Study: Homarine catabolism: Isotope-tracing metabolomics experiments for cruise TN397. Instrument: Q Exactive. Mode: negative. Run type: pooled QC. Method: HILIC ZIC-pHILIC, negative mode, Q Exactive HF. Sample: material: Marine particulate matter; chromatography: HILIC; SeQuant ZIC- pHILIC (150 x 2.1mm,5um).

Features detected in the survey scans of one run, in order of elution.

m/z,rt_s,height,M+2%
249.1782,300,6.9e4,-
94.9307,300,6.4e4,-
212.2362,300,5.9e4,-
119.0436,300,3.7e4,-
76.0028,301,1.8e5,-
249.0983,302,5.1e4,-
124.0032,302,3.7e4,-
61.0267,302,8.5e4,-
228.0697,302,6.9e4,-
164.0570,302,6.0e4,-
85.0032,302,6.0e4,-
151.0505,302,3.9e4,-
61.0041,303,8.9e4,-
83.0433,303,7.5e4,-
103.0291,303,6.6e4,-
191.0569,303,5.6e4,-
160.0702,303,4.9e4,-
159.0305,303,4.7e4,-
200.0574,303,4.7e4,-
293.1763,305,8.1e4,-
91.0389,305,6.4e4,-
66.0166,307,7.2e4,-
143.0354,307,7.0e4,-
218.1045,307,5.7e4,-
207.0659,307,5.6e4,-
110.0713,307,5.4e4,-
76.9868,308,4.0e5,-
213.0891,308,1.0e5,-
116.0343,308,5.9e4,-
227.1047,308,5.2e4,-
170.0466,308,4.1e4,-
226.9424,309,6.1e4,-
61.0039,310,6.7e4,-
115.0055,310,5.4e4,-
337.9060,310,5.0e4,-
137.0711,311,6.1e4,-
266.0897,312,1.1e5,-
61.0268,312,9.1e4,-
135.0435,312,5.6e4,-
136.9475,312,5.4e4,-
228.0888,313,7.9e4,-
136.0588,313,7.4e4,-
77.9685,314,6.0e4,-
214.0804,316,9.3e4,-
248.7659,316,8.3e4,-
212.2364,316,5.0e4,-
105.9823,317,1.1e5,-
115.0503,317,8.0e4,-
211.9117,317,6.8e4,-
131.0434,317,6.8e4,-
106.0971,317,6.0e4,-
191.0567,317,5.3e4,-
112.0142,317,4.8e4,-
112.0506,318,9.8e4,-
188.0574,318,9.5e4,-
129.0548,318,5.1e4,-
135.9701,319,1.0e5,-
249.0980,319,4.9e4,-
213.0891,320,1.3e5,-
139.0616,320,8.0e4,-
61.0040,320,6.8e4,-
123.0303,320,6.3e4,-
211.0735,320,5.9e4,-
116.9334,320,5.8e4,-
154.0614,320,5.5e4,-
147.0556,320,5.3e4,-
239.1129,320,4.7e4,-
223.0735,320,3.7e4,-
235.1213,321,1.1e5,-
74.9896,321,9.7e4,-
239.1400,321,7.5e4,-
473.2831,321,5.7e4,-
221.1545,322,7.7e4,-
61.0105,322,5.2e4,-
215.0933,322,4.5e4,-
242.1046,322,4.4e4,-
88.0469,322,4.1e4,-
116.9275,322,1.9e5,-
61.0270,322,1.3e5,-
176.0573,322,7.3e4,-
196.0626,324,7.9e4,-
176.0936,324,5.7e4,-
77.9685,324,5.7e4,-
228.0698,324,5.0e4,-
134.0545,324,4.3e4,-
119.0346,325,5.8e4,-
132.0387,325,5.8e4,-
99.0553,325,4.9e4,-
243.1001,325,4.5e4,-
61.0040,326,5.8e4,-
135.0554,327,1.4e5,-
61.0363,327,1.1e5,-
228.0889,327,6.2e4,-
89.0134,328,2.4e5,-
155.0355,328,1.2e5,-
68.0243,328,8.2e4,-
115.0503,328,8.0e4,-
201.0890,328,7.9e4,-
189.0889,328,7.3e4,-
178.0615,328,6.0e4,-
200.0573,328,5.9e4,-
131.0435,329,5.2e4,-
116.0343,329,3.8e4,-
108.0448,331,5.5e4,-
205.0726,331,4.2e4,-
123.0302,332,4.0e4,-
93.0196,333,4.7e4,-
215.0096,333,3.9e4,-
117.0910,334,5.6e4,-
172.9573,335,2.2e5,-
140.9854,336,1.0e5,-
151.0506,336,4.2e4,-
122.0544,338,4.2e4,-
311.1692,338,4.0e4,-
61.0364,339,1.0e5,-
191.0570,340,6.4e4,-
61.0270,341,8.0e4,-
227.1048,341,7.1e4,-
214.0804,342,1.2e5,-
154.9467,342,8.7e4,-
139.9372,342,8.0e4,-
99.0553,342,5.1e4,-
115.0027,342,3.8e4,-
77.9685,343,5.4e4,-
78.9657,343,6.1e4,-
160.0509,344,1.7e5,-
164.0822,344,1.6e5,-
76.0028,344,1.5e5,-
174.0666,344,1.4e5,-
142.0402,344,1.4e5,-
210.0784,344,1.4e5,-
176.0823,344,1.0e5,-
239.1060,344,1.0e5,-
115.0291,344,9.7e4,-
147.0304,344,8.5e4,-
170.0466,344,7.7e4,-
66.0166,344,6.9e4,-
218.1047,344,5.7e4,-
158.0546,344,5.5e4,-
116.0343,344,5.3e4,-
178.0615,344,5.2e4,-
151.0697,344,5.1e4,-
139.0616,344,4.7e4,-
176.0936,344,4.4e4,-
76.9869,345,3.3e5,-
109.9410,345,7.7e4,-
221.1546,345,5.0e4,-
193.0728,346,6.0e4,-
119.0478,346,5.6e4,-
229.0843,346,4.5e4,-
126.0663,346,4.1e4,-
473.2831,347,5.3e4,-
123.0302,347,4.8e4,-
213.0892,348,1.3e5,-
61.0362,348,1.0e5,-
238.1277,348,6.4e4,-
93.0193,348,5.7e4,-
103.0291,348,4.6e4,-
293.1764,349,8.4e4,-
124.0584,349,8.1e4,-
82.9599,349,6.1e4,-
149.0542,349,4.3e4,-
61.0431,350,5.0e4,-
114.0550,350,5.0e4,-
82.0480,350,4.0e4,-
154.0614,351,4.8e4,-
311.1690,351,4.1e4,-
83.0433,353,5.4e4,-
248.7668,354,5.1e4,-
211.9124,354,4.3e4,-
156.0559,355,1.3e5,-
66.0166,355,5.0e4,-
119.0605,356,1.7e5,-
214.0808,356,9.1e4,-
159.0768,356,7.9e4,-
199.1700,356,6.5e4,-
226.9355,356,5.3e4,-
215.1047,356,4.6e4,-
243.0998,357,6.1e4,-
139.0614,357,6.0e4,-
115.0058,357,4.3e4,-
114.9352,358,1.2e5,-
191.0569,359,5.1e4,-
107.0370,360,2.2e5,-
152.0015,360,1.2e5,-
152.0379,360,8.3e4,-
176.0573,360,8.1e4,-
126.0300,360,6.1e4,-
116.0343,360,5.1e4,-
97.0032,360,4.4e4,-
164.0652,360,4.3e4,-
164.0571,360,4.3e4,-
123.0302,361,3.7e4,-
119.0351,362,7.7e4,-
132.0195,362,6.4e4,-
78.9657,362,5.4e4,-
229.0843,362,4.8e4,-
112.0142,362,4.5e4,-
136.9475,363,5.0e4,-
137.0541,363,5.0e4,-
117.0546,363,4.0e4,-
154.0866,364,1.0e5,-
248.7661,364,7.6e4,-
61.0013,365,2.7e5,-
85.0032,365,5.8e4,-
129.0548,365,5.8e4,-
63.9913,365,4.6e4,-
123.0666,366,2.1e5,-
135.0554,366,1.8e5,-
125.0711,366,7.3e4,-
115.0503,366,6.9e4,-
137.0711,366,6.9e4,-
105.9824,366,6.8e4,-
176.0823,366,6.4e4,-
178.0727,366,6.2e4,-
191.0569,366,5.5e4,-
176.0936,366,5.4e4,-
189.0888,366,5.1e4,-
249.1778,366,4.6e4,-
200.0574,366,4.2e4,-
61.0049,367,5.6e4,-
227.1048,367,5.5e4,-
126.0299,368,7.1e4,-
134.0544,368,6.7e4,-
160.0702,368,5.1e4,-
180.0774,368,4.5e4,-
108.0323,369,4.9e4,-
91.0389,370,3.9e5,-
124.0587,371,6.4e4,-
473.2829,372,4.4e4,-
77.9685,373,6.2e4,-
243.0999,373,5.6e4,-
311.1690,373,5.0e4,-
151.0505,373,5.0e4,-
172.0068,375,2.4e5,-
61.0174,375,4.0e5,-
116.9334,376,5.3e4,-
61.0018,377,2.8e5,-
226.9340,377,3.8e4,-
230.1048,378,5.5e4,-
157.0116,378,5.2e4,-
172.0704,378,4.9e4,-
169.0513,379,8.6e4,-
176.0824,379,5.9e4,-
95.0683,379,5.6e4,-
96.0193,379,5.5e4,-
93.0193,379,5.0e4,-
119.0347,379,4.7e4,-
164.0653,379,3.9e4,-
122.0544,379,3.8e4,-
191.0569,380,4.4e4,-
136.0395,381,2.3e5,-
110.0713,381,4.2e4,-
117.0547,381,4.2e4,-
140.9852,383,6.3e4,-
66.0166,383,4.5e4,-
251.0787,384,7.1e4,-
108.0447,384,4.5e4,-
129.0548,385,6.3e4,-
227.2014,385,3.8e4,-
193.0727,385,4.6e4,-
228.0698,386,4.6e4,-
214.0805,387,7.8e4,-
189.0888,387,5.5e4,-
122.0350,388,3.9e5,-
76.9869,388,2.8e5,-
146.0463,388,7.4e4,-
200.0573,388,5.0e4,-
215.1047,388,4.6e4,-
146.0544,389,1.1e5,-
213.0891,389,1.0e5,-
196.0625,389,6.8e4,-
119.0352,389,5.9e4,-
148.0702,389,5.9e4,-
336.3277,389,5.6e4,-
137.0711,389,5.0e4,-
176.0571,389,4.7e4,-
137.0540,389,3.7e4,-
80.0243,391,1.2e5,-
94.0036,391,9.7e4,-
179.0569,391,7.7e4,-
119.0479,391,7.4e4,-
96.0444,391,6.5e4,-
83.0433,391,5.3e4,-
242.1045,391,4.8e4,-
79.9562,392,3.0e5,-
106.9798,392,2.8e5,-
125.9898,392,2.2e5,-
160.0622,392,1.4e5,-
122.9747,392,6.9e4,-
158.0544,392,5.0e4,-
369.0613,394,2.3e5,-
159.0292,394,1.9e5,-
336.0795,394,8.0e4,-
214.0799,394,7.9e4,-
61.0011,394,4.1e5,-
77.9685,394,5.4e4,-
114.0550,394,4.7e4,-
164.0570,395,4.3e4,-
111.0189,396,4.1e5,-
61.0270,396,1.1e5,-
93.0194,396,5.4e4,-
132.0194,396,4.9e4,-
211.0735,397,4.6e4,-
129.0548,398,5.2e4,-
243.0623,399,3.1e5,-
95.9750,399,8.4e4,-
336.3278,399,5.6e4,-
178.0726,399,5.1e4,-
239.1130,400,3.9e4,-
215.0095,401,6.1e4,-
76.9868,402,3.1e5,-
109.0045,402,4.5e4,-
170.9963,403,8.9e4,-
199.1700,403,6.6e4,-
298.9569,404,8.2e4,-
109.0049,405,6.5e4,-
239.1401,405,4.2e4,-
61.0174,405,3.8e5,-
78.9657,405,6.6e4,-
137.0454,405,5.9e4,-
82.9598,405,5.3e4,-
221.1548,405,3.8e4,-
139.0157,406,3.2e5,-
115.0058,407,5.2e4,-
138.0300,409,1.3e5,-
93.0447,409,1.3e5,-
177.0776,410,4.3e5,-
179.0569,410,4.1e5,-
84.0192,410,3.9e5,-
149.0461,410,3.9e5,-
173.0826,410,3.6e5,-
160.0621,410,3.5e5,-
69.0083,410,3.4e5,-
98.0237,410,3.3e5,-
146.0715,410,3.3e5,-
67.0289,410,3.3e5,-
202.0731,410,3.1e5,-
189.0778,410,3.1e5,-
112.0398,410,3.1e5,-
162.0778,410,2.9e5,-
112.0506,410,2.9e5,-
121.0397,410,2.8e5,-
94.0400,410,2.6e5,-
113.0346,410,2.6e5,-
200.0938,410,2.6e5,-
104.0243,410,2.4e5,-
184.0623,410,2.3e5,-
137.0459,410,2.3e5,-
117.0197,410,2.2e5,-
151.0617,410,2.2e5,-
148.0621,410,2.2e5,-
191.0933,410,2.1e5,-
140.0456,410,2.1e5,-
119.0241,410,2.1e5,-
178.0616,410,2.1e5,-
216.0891,410,2.0e5,-
139.0504,410,2.0e5,-
119.0479,410,2.0e5,-
190.0730,410,2.0e5,-
198.0782,410,1.9e5,-
123.0666,410,1.9e5,-
110.0713,410,1.8e5,-
94.0036,410,1.8e5,-
185.0827,410,1.7e5,-
146.0351,410,1.7e5,-
149.0824,410,1.6e5,-
154.0614,410,1.5e5,-
164.0823,410,1.5e5,-
193.0727,410,1.5e5,-
174.0666,410,1.4e5,-
151.0505,410,1.4e5,-
137.0711,410,1.3e5,-
156.0559,410,1.3e5,-
188.0934,410,1.2e5,-
203.0934,410,1.2e5,-
99.0553,410,1.2e5,-
169.0512,410,1.2e5,-
93.0195,410,1.2e5,-
210.0783,410,1.2e5,-
126.0300,410,1.2e5,-
88.0029,410,1.1e5,-
230.1046,410,1.0e5,-
152.0821,410,1.0e5,-
176.0571,410,1.0e5,-
100.0029,410,1.0e5,-
243.1000,410,1.0e5,-
228.0888,410,9.8e4,-
117.0448,410,9.8e4,-
223.0735,410,9.6e4,-
227.1049,410,8.5e4,-
196.0625,410,8.5e4,-
125.0711,410,8.4e4,-
164.0570,410,8.1e4,-
200.0575,410,8.0e4,-
158.0352,410,7.9e4,-
232.0838,410,7.9e4,-
211.0735,410,7.6e4,-
141.0661,410,7.5e4,-
218.0680,410,7.3e4,-
